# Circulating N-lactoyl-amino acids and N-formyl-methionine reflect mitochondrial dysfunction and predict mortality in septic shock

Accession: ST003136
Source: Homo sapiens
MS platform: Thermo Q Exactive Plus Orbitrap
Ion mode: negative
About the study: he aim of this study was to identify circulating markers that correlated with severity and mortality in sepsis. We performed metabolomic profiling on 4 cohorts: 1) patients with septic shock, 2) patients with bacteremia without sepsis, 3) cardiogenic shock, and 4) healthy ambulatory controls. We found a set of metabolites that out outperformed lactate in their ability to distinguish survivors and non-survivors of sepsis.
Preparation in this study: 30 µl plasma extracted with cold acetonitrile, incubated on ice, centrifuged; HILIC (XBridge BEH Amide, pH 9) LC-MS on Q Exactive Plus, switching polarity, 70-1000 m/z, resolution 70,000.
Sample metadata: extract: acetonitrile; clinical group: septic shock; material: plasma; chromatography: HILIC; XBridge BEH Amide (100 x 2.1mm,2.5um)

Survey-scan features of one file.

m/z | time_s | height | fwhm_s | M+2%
183.139 | 146 | 4.6e4 | 6 | -
389.137 | 147 | 1.1e6 | 24 | 36
437.143 | 147 | 3.7e5 | 12 | -
375.143 | 147 | 1.4e5 | 11 | -
411.120 | 147 | 1.3e5 | 7 | -
179.056 | 147 | 9.7e4 | 9 | -
134.895 | 148 | 2.9e5 | 9 | -
136.892 | 148 | 8.7e4 | 7 | -
127.001 | 148 | 7.4e4 | 12 | -
622.196 | 148 | 6.0e4 | 5 | -
432.152 | 148 | 5.2e4 | 5 | -
180.012 | 149 | 9.1e5 | 19 | -
309.055 | 149 | 7.6e5 | 22 | -
96.970 | 149 | 2.3e5 | 6 | -
265.065 | 149 | 1.6e5 | 15 | -
590.262 | 149 | 1.1e5 | 12 | -
127.040 | 151 | 9.6e5 | 17 | -
145.014 | 151 | 3.3e5 | 10 | -
249.063 | 151 | 1.8e5 | 13 | -
194.046 | 151 | 1.3e5 | 10 | -
272.169 | 151 | 1.0e5 | 19 | -
287.612 | 152 | 1.1e6 | 9 | -
151.040 | 152 | 7.1e5 | 11 | -
145.051 | 152 | 4.7e5 | 11 | -
512.269 | 152 | 4.4e5 | 9 | -
476.278 | 152 | 3.4e5 | 20 | -
319.140 | 152 | 3.1e5 | 11 | -
136.017 | 152 | 2.9e5 | 11 | -
427.180 | 152 | 2.7e5 | 12 | -
238.078 | 152 | 2.7e5 | 13 | -
169.123 | 152 | 2.2e5 | 19 | -
181.051 | 152 | 2.0e5 | 10 | -
309.207 | 152 | 1.8e5 | 19 | -
452.278 | 152 | 1.3e5 | 16 | -
211.061 | 152 | 1.2e5 | 7 | -
447.238 | 152 | 9.7e4 | 13 | -
148.077 | 152 | 8.6e4 | 10 | -
303.088 | 152 | 7.7e4 | 11 | -
195.030 | 152 | 7.5e4 | 9 | -
193.035 | 152 | 7.5e4 | 10 | -
459.170 | 152 | 7.4e4 | 10 | -
657.332 | 152 | 7.4e4 | 6 | -
171.056 | 152 | 6.7e4 | 7 | -
111.045 | 152 | 4.7e4 | 17 | -
301.998 | 152 | 4.6e4 | 10 | -
229.081 | 153 | 1.3e6 | 9 | -
165.042 | 153 | 1.2e6 | 7 | -
254.623 | 153 | 9.3e5 | 9 | -
103.004 | 153 | 9.1e5 | 22 | -
129.056 | 153 | 9.1e5 | 13 | -
138.986 | 153 | 8.9e5 | 13 | -
175.098 | 153 | 8.8e5 | 9 | -
218.031 | 153 | 7.4e5 | 16 | -
226.987 | 153 | 6.2e5 | 27 | -
172.098 | 153 | 5.8e5 | 12 | -
471.242 | 153 | 5.5e5 | 11 | -
191.002 | 153 | 5.4e5 | 13 | -
145.087 | 153 | 5.3e5 | 10 | -
469.226 | 153 | 5.1e5 | 7 | -
311.071 | 153 | 3.9e5 | 13 | -
295.112 | 153 | 3.7e5 | 10 | -
85.066 | 153 | 3.5e5 | 10 | -
247.544 | 153 | 3.4e5 | 9 | -
92.035 | 153 | 3.4e5 | 96 | -
183.103 | 153 | 3.2e5 | 10 | -
343.140 | 153 | 2.5e5 | 13 | -
246.075 | 153 | 2.3e5 | 13 | -
175.985 | 153 | 2.2e5 | 7 | -
341.124 | 153 | 2.0e5 | 11 | -
254.072 | 153 | 1.8e5 | 10 | -
283.166 | 153 | 1.6e5 | 11 | -
181.087 | 153 | 1.6e5 | 12 | -
214.108 | 153 | 1.5e5 | 11 | -
108.022 | 153 | 1.5e5 | 16 | -
112.986 | 153 | 1.5e5 | 45 | -
227.129 | 153 | 1.5e5 | 12 | -
269.140 | 153 | 1.4e5 | 12 | -
141.019 | 153 | 1.4e5 | 10 | -
106.059 | 153 | 1.4e5 | 12 | -
280.029 | 153 | 1.3e5 | 7 | -
264.075 | 153 | 1.3e5 | 9 | -
197.046 | 153 | 1.3e5 | 17 | -
157.014 | 153 | 1.2e5 | 9 | -
337.039 | 153 | 1.2e5 | 7 | -
100.988 | 153 | 1.2e5 | 15 | -
143.083 | 153 | 1.1e5 | 7 | -
147.066 | 153 | 1.1e5 | 11 | -
159.066 | 153 | 1.1e5 | 13 | -
74.025 | 153 | 1.1e5 | 49 | -
181.017 | 153 | 1.0e5 | 12 | -
200.986 | 153 | 9.6e4 | 12 | -
227.202 | 153 | 9.1e4 | 34 | -
79.957 | 153 | 8.7e4 | 13 | -
221.039 | 153 | 8.7e4 | 7 | -
164.002 | 153 | 8.6e4 | 15 | -
164.072 | 153 | 8.6e4 | 17 | -
256.628 | 153 | 8.5e4 | 5 | -
802.475 | 153 | 8.3e4 | 13 | -
461.185 | 153 | 8.3e4 | 10 | -
307.191 | 153 | 8.2e4 | 12 | -
122.976 | 153 | 7.9e4 | 29 | -
186.992 | 153 | 7.9e4 | 13 | -
227.067 | 153 | 7.7e4 | 7 | -
194.028 | 153 | 7.6e4 | 12 | -
295.166 | 153 | 7.0e4 | 6 | -
807.315 | 153 | 6.9e4 | 10 | -
185.013 | 153 | 6.7e4 | 9 | -
297.171 | 153 | 6.4e4 | 21 | -
130.015 | 153 | 5.7e4 | 16 | -
92.291 | 153 | 5.5e4 | 23 | -
228.092 | 153 | 5.0e4 | 7 | -
469.171 | 154 | 1.2e6 | 11 | 5
328.162 | 154 | 1.0e6 | 9 | -
75.009 | 154 | 1.0e6 | 13 | -
103.015 | 154 | 7.6e5 | 9 | -
296.617 | 154 | 7.0e5 | 10 | -
453.147 | 154 | 6.7e5 | 11 | 32
283.264 | 154 | 6.4e5 | 10 | -
76.970 | 154 | 5.4e5 | 10 | -
214.094 | 154 | 5.2e5 | 9 | -
446.291 | 154 | 4.9e5 | 12 | -
209.046 | 154 | 4.6e5 | 11 | -
139.007 | 154 | 4.4e5 | 15 | -
157.087 | 154 | 3.8e5 | 11 | -
196.994 | 154 | 3.8e5 | 10 | -
185.118 | 154 | 3.4e5 | 10 | -
118.051 | 154 | 3.3e5 | 7 | -
303.172 | 154 | 3.2e5 | 9 | -
154.947 | 154 | 2.8e5 | 10 | -
176.984 | 154 | 2.6e5 | 11 | -
173.957 | 154 | 2.4e5 | 10 | -
88.004 | 154 | 2.4e5 | 11 | -
344.157 | 154 | 2.3e5 | 12 | -
203.129 | 154 | 2.0e5 | 15 | -
158.950 | 154 | 1.9e5 | 11 | -
256.236 | 154 | 1.9e5 | 15 | -
199.098 | 154 | 1.7e5 | 13 | -
174.955 | 154 | 1.7e5 | 7 | -
229.145 | 154 | 1.6e5 | 13 | -
383.135 | 154 | 1.6e5 | 11 | -
232.925 | 154 | 1.5e5 | 7 | -
253.615 | 154 | 1.5e5 | 9 | -
253.108 | 154 | 1.5e5 | 7 | -
232.979 | 154 | 1.4e5 | 9 | -
343.149 | 154 | 1.4e5 | 10 | -
336.160 | 154 | 1.4e5 | 11 | -
184.000 | 154 | 1.3e5 | 10 | -
260.096 | 154 | 1.3e5 | 13 | -
195.114 | 154 | 1.3e5 | 13 | -
271.166 | 154 | 1.2e5 | 10 | -
169.087 | 154 | 1.2e5 | 12 | -
222.023 | 154 | 1.2e5 | 13 | -
230.013 | 154 | 1.2e5 | 13 | -
270.618 | 154 | 1.1e5 | 9 | -
116.035 | 154 | 1.1e5 | 11 | -
127.076 | 154 | 1.1e5 | 12 | -
166.984 | 154 | 1.0e5 | 11 | -
640.272 | 154 | 9.3e4 | 6 | -
237.063 | 154 | 9.2e4 | 12 | -
96.960 | 154 | 8.8e4 | 15 | -
255.160 | 154 | 8.4e4 | 13 | -
182.032 | 154 | 8.4e4 | 12 | -
141.092 | 154 | 6.8e4 | 11 | -
222.077 | 154 | 6.6e4 | 10 | -
335.151 | 154 | 6.5e4 | 13 | -
343.995 | 154 | 6.0e4 | 18 | -
244.997 | 154 | 5.6e4 | 16 | -
119.017 | 155 | 1.3e6 | 10 | -
155.002 | 155 | 1.2e6 | 22 | -
367.140 | 155 | 9.9e5 | 12 | -
232.029 | 155 | 6.1e5 | 10 | -
305.161 | 155 | 5.6e5 | 11 | -
289.617 | 155 | 5.5e5 | 9 | -
325.050 | 155 | 5.4e5 | 16 | -
182.028 | 155 | 5.3e5 | 13 | -
286.105 | 155 | 4.4e5 | 10 | -
208.061 | 155 | 4.1e5 | 13 | -
265.144 | 155 | 3.1e5 | 11 | -
317.124 | 155 | 2.8e5 | 11 | -
221.084 | 155 | 2.6e5 | 11 | -
224.062 | 155 | 2.5e5 | 12 | -
293.176 | 155 | 2.3e5 | 12 | -
429.213 | 155 | 2.3e5 | 12 | -
99.007 | 155 | 2.2e5 | 13 | -
241.615 | 155 | 2.0e5 | 11 | -
315.042 | 155 | 1.9e5 | 11 | -
157.051 | 155 | 1.8e5 | 16 | -
197.015 | 155 | 1.7e5 | 11 | -
96.978 | 155 | 1.4e5 | 12 | -
275.104 | 155 | 1.3e5 | 11 | -
243.160 | 155 | 1.3e5 | 12 | -
185.046 | 155 | 1.3e5 | 12 | -
200.002 | 155 | 1.2e5 | 11 | -
301.156 | 155 | 1.2e5 | 15 | -
536.169 | 155 | 1.2e5 | 12 | -
265.108 | 155 | 1.2e5 | 10 | -
507.223 | 155 | 1.0e5 | 15 | -
283.109 | 155 | 9.2e4 | 16 | -
102.020 | 155 | 9.0e4 | 18 | -
185.082 | 155 | 8.9e4 | 11 | -
327.154 | 155 | 8.7e4 | 9 | -
331.176 | 155 | 8.5e4 | 11 | -
254.961 | 155 | 8.4e4 | 11 | -
275.612 | 155 | 8.3e4 | 10 | -
429.177 | 155 | 8.0e4 | 10 | -
195.066 | 155 | 7.5e4 | 11 | -
255.080 | 155 | 7.3e4 | 6 | -
262.621 | 155 | 7.3e4 | 11 | -
263.628 | 155 | 6.9e4 | 6 | -
266.013 | 155 | 6.8e4 | 11 | -
616.280 | 155 | 6.7e4 | 11 | -
160.077 | 155 | 6.6e4 | 7 | -
600.228 | 155 | 6.6e4 | 17 | -
223.020 | 155 | 6.3e4 | 7 | -
148.044 | 155 | 6.3e4 | 7 | -
176.035 | 155 | 6.2e4 | 28 | -
270.067 | 155 | 6.1e4 | 6 | -
269.628 | 155 | 5.8e4 | 7 | -
331.191 | 155 | 5.5e4 | 13 | -
202.109 | 157 | 9.9e5 | 12 | -
73.030 | 157 | 9.5e5 | 45 | -
283.192 | 157 | 7.1e5 | 12 | -
170.082 | 157 | 5.4e5 | 12 | -
189.113 | 157 | 4.0e5 | 10 | -
166.051 | 157 | 3.7e5 | 12 | -
201.113 | 157 | 2.6e5 | 12 | -
95.980 | 157 | 2.2e5 | 10 | -
270.044 | 157 | 2.1e5 | 12 | -
117.929 | 157 | 2.0e5 | 16 | -
470.289 | 157 | 1.9e5 | 9 | -
261.613 | 157 | 1.9e5 | 9 | -
530.310 | 157 | 1.8e5 | 11 | -
171.066 | 157 | 1.7e5 | 13 | -
97.030 | 157 | 1.6e5 | 13 | -
377.197 | 157 | 1.6e5 | 13 | -
197.082 | 157 | 1.4e5 | 11 | -
194.068 | 157 | 1.4e5 | 10 | -
115.944 | 157 | 1.2e5 | 11 | -
246.153 | 157 | 1.2e5 | 18 | -
181.009 | 157 | 1.2e5 | 12 | -
134.973 | 157 | 1.2e5 | 11 | -
182.093 | 157 | 1.1e5 | 23 | -
161.056 | 157 | 1.1e5 | 11 | -
201.077 | 157 | 1.1e5 | 13 | -
282.252 | 157 | 9.8e4 | 13 | -
114.934 | 157 | 9.6e4 | 16 | -
271.155 | 157 | 9.6e4 | 17 | -
199.007 | 157 | 9.3e4 | 12 | -
473.141 | 157 | 9.2e4 | 16 | -
265.075 | 157 | 8.8e4 | 67 | -
246.090 | 157 | 8.7e4 | 12 | -
656.268 | 157 | 8.4e4 | 10 | -
327.066 | 157 | 8.3e4 | 16 | -
357.183 | 157 | 7.8e4 | 9 | -
174.043 | 157 | 7.8e4 | 29 | -
233.067 | 157 | 7.7e4 | 15 | -
445.226 | 157 | 7.6e4 | 10 | -
114.056 | 157 | 7.4e4 | 13 | -
204.971 | 157 | 7.3e4 | 10 | -
127.051 | 157 | 7.1e4 | 13 | -
273.171 | 157 | 6.6e4 | 16 | -
186.077 | 157 | 6.5e4 | 11 | -
413.182 | 157 | 6.4e4 | 11 | -
317.114 | 157 | 6.4e4 | 9 | -
415.198 | 157 | 5.5e4 | 7 | -
407.112 | 157 | 5.4e4 | 15 | -
197.068 | 158 | 1.1e6 | 11 | -
113.024 | 158 | 9.2e5 | 22 | -
127.999 | 158 | 6.3e5 | 15 | -
162.023 | 158 | 5.8e5 | 12 | -
180.034 | 158 | 3.2e5 | 11 | -
128.035 | 158 | 2.2e5 | 16 | -
196.007 | 158 | 2.0e5 | 17 | -
143.035 | 158 | 1.8e5 | 17 | -
225.077 | 158 | 1.6e5 | 10 | -
323.019 | 158 | 1.6e5 | 15 | -
216.124 | 158 | 1.6e5 | 10 | -
164.035 | 158 | 1.2e5 | 13 | -
187.098 | 158 | 1.1e5 | 16 | -
136.052 | 158 | 1.1e5 | 13 | -
154.062 | 158 | 8.5e4 | 12 | -
334.062 | 158 | 8.5e4 | 15 | -
120.017 | 158 | 7.5e4 | 9 | -
344.659 | 158 | 7.1e4 | 11 | -
179.071 | 158 | 6.6e4 | 6 | -
213.078 | 158 | 6.5e4 | 30 | -
150.056 | 158 | 6.2e4 | 30 | -
158.939 | 158 | 6.0e4 | 44 | -
216.033 | 158 | 5.5e4 | 10 | -
100.986 | 158 | 5.2e4 | 18 | -
112.004 | 159 | 4.7e5 | 11 | -
131.035 | 159 | 2.9e5 | 18 | -
267.075 | 159 | 1.9e5 | 10 | -
173.082 | 159 | 1.8e5 | 15 | -
161.082 | 159 | 1.8e5 | 17 | -
369.175 | 159 | 1.8e5 | 17 | -
327.096 | 159 | 1.3e5 | 7 | -
158.046 | 159 | 1.2e5 | 11 | -
169.027 | 159 | 1.0e5 | 7 | -
239.023 | 159 | 1.0e5 | 11 | -
187.061 | 159 | 9.9e4 | 19 | -
209.104 | 159 | 8.9e4 | 7 | -
156.013 | 159 | 8.6e4 | 35 | -
132.020 | 159 | 5.7e4 | 37 | -
167.108 | 159 | 5.1e4 | 23 | -
269.151 | 160 | 1.1e6 | 27 | -
219.124 | 160 | 4.0e5 | 11 | -
118.041 | 160 | 2.5e5 | 18 | -
92.023 | 160 | 2.5e5 | 10 | -
215.015 | 160 | 1.4e5 | 16 | -
186.114 | 160 | 1.0e5 | 16 | -
567.231 | 160 | 9.2e4 | 16 | -
207.103 | 160 | 8.4e4 | 23 | -
123.009 | 160 | 8.4e4 | 8 | -
203.083 | 160 | 7.7e4 | 13 | -
95.014 | 160 | 7.0e4 | 7 | -
387.075 | 160 | 5.3e4 | 6 | -
250.108 | 162 | 1.2e6 | 11 | -
209.068 | 162 | 7.0e5 | 12 | -
213.017 | 162 | 3.8e5 | 10 | -
137.036 | 162 | 2.8e5 | 11 | -
90.016 | 162 | 2.1e5 | 13 | -
125.024 | 162 | 1.9e5 | 7 | -
615.256 | 162 | 1.7e5 | 10 | -
127.001 | 162 | 1.5e5 | 16 | -
105.019 | 162 | 1.1e5 | 10 | -
165.078 | 162 | 9.4e4 | 12 | -
190.994 | 162 | 9.0e4 | 8 | -
87.020 | 162 | 8.5e4 | 8 | -
484.284 | 162 | 8.2e4 | 10 | -
111.009 | 162 | 7.0e4 | 34 | -
151.996 | 162 | 6.4e4 | 11 | -
117.041 | 162 | 6.2e4 | 23 | -
117.037 | 162 | 5.2e4 | 13 | -
166.027 | 163 | 3.5e5 | 20 | -
117.051 | 163 | 3.3e5 | 8 | -
122.037 | 163 | 2.9e5 | 20 | -
96.970 | 163 | 2.2e5 | 10 | -
93.010 | 163 | 1.9e5 | 76 | -
96.009 | 163 | 1.8e5 | 59 | -
98.967 | 163 | 1.2e5 | 5 | -
219.038 | 163 | 1.2e5 | 7 | -
724.327 | 163 | 1.2e5 | 8 | -
226.996 | 163 | 9.8e4 | 11 | -
125.035 | 163 | 9.2e4 | 11 | -
777.274 | 163 | 8.4e4 | 15 | -
218.989 | 163 | 8.2e4 | 10 | -
173.009 | 163 | 8.1e4 | 27 | -
153.019 | 163 | 7.7e4 | 8 | -
130.011 | 163 | 7.7e4 | 10 | -
165.019 | 163 | 7.3e4 | 35 | -
369.187 | 163 | 6.1e4 | 5 | -
739.319 | 164 | 4.6e5 | 14 | 11
405.132 | 164 | 4.1e5 | 16 | -
193.123 | 164 | 3.0e5 | 34 | -
451.159 | 164 | 2.6e5 | 22 | -
123.045 | 164 | 1.5e5 | 23 | -
407.129 | 164 | 1.4e5 | 14 | -
117.098 | 164 | 1.4e5 | 11 | -
479.153 | 164 | 1.4e5 | 11 | -
203.027 | 164 | 1.1e5 | 11 | -
140.041 | 164 | 1.0e5 | 6 | -
369.136 | 164 | 8.7e4 | 6 | -
265.056 | 164 | 8.3e4 | 11 | -
469.081 | 164 | 7.0e4 | 22 | -
203.042 | 164 | 6.5e4 | 7 | -
620.272 | 164 | 6.0e4 | 11 | -
816.576 | 164 | 5.2e4 | 28 | -
281.176 | 164 | 4.9e4 | 12 | -
126.031 | 165 | 1.3e6 | 25 | -
205.035 | 165 | 4.8e5 | 10 | -
200.017 | 165 | 4.5e5 | 14 | -
531.208 | 165 | 3.5e5 | 7 | -
761.300 | 165 | 2.6e5 | 17 | 15
257.078 | 165 | 2.3e5 | 11 | -
293.055 | 165 | 2.0e5 | 10 | -
818.470 | 165 | 1.7e5 | 19 | -
627.241 | 165 | 1.0e5 | 10 | -
407.145 | 165 | 1.0e5 | 7 | -
482.163 | 165 | 7.6e4 | 8 | -
295.051 | 165 | 7.4e4 | 7 | -
511.302 | 165 | 6.6e4 | 16 | -
212.981 | 165 | 6.5e4 | 10 | -
416.157 | 165 | 6.5e4 | 12 | -
616.259 | 165 | 5.6e4 | 13 | -
840.451 | 165 | 5.4e4 | 20 | -
554.199 | 166 | 1.1e6 | 16 | 6
197.007 | 166 | 4.4e5 | 14 | -
538.204 | 166 | 3.0e5 | 14 | -
204.051 | 166 | 2.0e5 | 13 | -
442.122 | 166 | 1.8e5 | 10 | -
633.351 | 166 | 1.7e5 | 16 | -
167.066 | 166 | 1.5e5 | 18 | -
172.022 | 166 | 1.4e5 | 17 | -
199.038 | 166 | 1.3e5 | 10 | -
430.137 | 166 | 1.2e5 | 18 | -
206.018 | 166 | 7.4e4 | 7 | -
376.063 | 166 | 6.4e4 | 23 | -
221.999 | 166 | 6.3e4 | 10 | -
117.042 | 166 | 6.0e4 | 12 | -
